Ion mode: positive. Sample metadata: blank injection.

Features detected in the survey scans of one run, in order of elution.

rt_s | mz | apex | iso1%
638 | 168.113 | 1.4e4 | -
638 | 181.040 | 9.9e3 | -
638 | 123.037 | 7.3e3 | -
640 | 120.081 | 1.5e4 | -
640 | 251.154 | 1.2e4 | -
640 | 110.035 | 9.1e3 | -
640 | 154.061 | 9.1e3 | -
642 | 179.118 | 9.4e3 | -
642 | 143.011 | 9.3e3 | -
642 | 238.180 | 7.6e3 | -
644 | 127.062 | 1.2e5 | -
644 | 332.322 | 1.4e4 | -
644 | 125.096 | 1.3e4 | -
644 | 147.113 | 1.3e4 | -
644 | 365.206 | 1.3e4 | -
644 | 110.105 | 1.1e4 | -
644 | 159.157 | 1.1e4 | -
644 | 134.092 | 8.8e3 | -
644 | 229.118 | 8.7e3 | -
644 | 202.926 | 8.6e3 | -
644 | 419.315 | 8.0e3 | -
646 | 87.056 | 6.6e4 | -
646 | 190.107 | 1.0e4 | -
646 | 134.118 | 9.2e3 | -
646 | 354.025 | 8.4e3 | -
646 | 70.066 | 8.0e3 | -
648 | 102.128 | 1.2e5 | -
648 | 177.112 | 7.5e3 | -
648 | 166.029 | 6.7e3 | -
650 | 201.123 | 1.1e4 | -
650 | 134.096 | 9.9e3 | -
650 | 191.164 | 8.8e3 | -
650 | 127.075 | 7.8e3 | -
650 | 197.128 | 7.4e3 | -
650 | 179.064 | 7.2e3 | -
652 | 139.075 | 1.0e4 | -
654 | 213.148 | 9.8e3 | -
656 | 83.058 | 1.5e4 | -
656 | 219.089 | 9.9e3 | -
658 | 139.061 | 4.2e4 | -
658 | 224.908 | 1.4e4 | -
658 | 169.086 | 1.2e4 | -
658 | 203.081 | 1.1e4 | -
658 | 132.065 | 6.6e3 | -
660 | 135.076 | 1.2e5 | -
660 | 296.045 | 1.3e4 | -
660 | 215.102 | 1.0e4 | -
660 | 238.180 | 9.8e3 | -
660 | 126.074 | 8.4e3 | -
662 | 103.051 | 1.3e4 | -
662 | 133.097 | 1.2e4 | -
662 | 166.123 | 7.9e3 | -
662 | 252.144 | 7.2e3 | -
664 | 228.123 | 1.5e4 | -
664 | 103.131 | 1.1e4 | -
666 | 122.081 | 1.2e5 | -
666 | 118.091 | 2.2e4 | -
666 | 266.232 | 9.4e3 | -
666 | 87.092 | 8.7e3 | -
668 | 157.170 | 1.2e4 | -
671 | 84.064 | 1.3e5 | -
671 | 171.102 | 1.3e4 | -
671 | 139.075 | 1.3e4 | -
671 | 229.199 | 9.8e3 | -
671 | 181.040 | 9.8e3 | -
673 | 153.077 | 1.3e4 | -
673 | 199.096 | 1.1e4 | -
673 | 144.077 | 1.0e4 | -
673 | 197.008 | 8.2e3 | -
673 | 119.061 | 8.2e3 | -
675 | 210.134 | 1.0e4 | -
677 | 173.100 | 1.4e4 | -
677 | 206.102 | 1.3e4 | -
677 | 258.170 | 1.2e4 | -
677 | 154.049 | 7.8e3 | -
677 | 139.112 | 7.1e3 | -
677 | 214.107 | 7.1e3 | -
679 | 118.091 | 2.2e4 | -
679 | 100.051 | 8.6e3 | -
679 | 169.126 | 7.4e3 | -
681 | 212.105 | 1.7e4 | -
681 | 291.068 | 1.5e4 | -
681 | 132.081 | 1.1e4 | -
681 | 192.102 | 9.3e3 | -
683 | 105.043 | 1.0e5 | -
683 | 166.064 | 4.5e4 | -
683 | 200.968 | 4.0e4 | -
683 | 124.041 | 2.4e4 | -
683 | 154.097 | 1.4e4 | -
683 | 147.055 | 1.3e4 | -
683 | 139.074 | 1.2e4 | -
683 | 252.575 | 9.4e3 | -
683 | 190.107 | 8.5e3 | -
683 | 143.011 | 8.4e3 | -
683 | 159.157 | 8.3e3 | -
685 | 135.076 | 1.1e5 | -
685 | 113.060 | 7.8e3 | -
685 | 262.165 | 7.2e3 | -
687 | 119.084 | 1.5e4 | -
687 | 89.108 | 1.0e4 | -
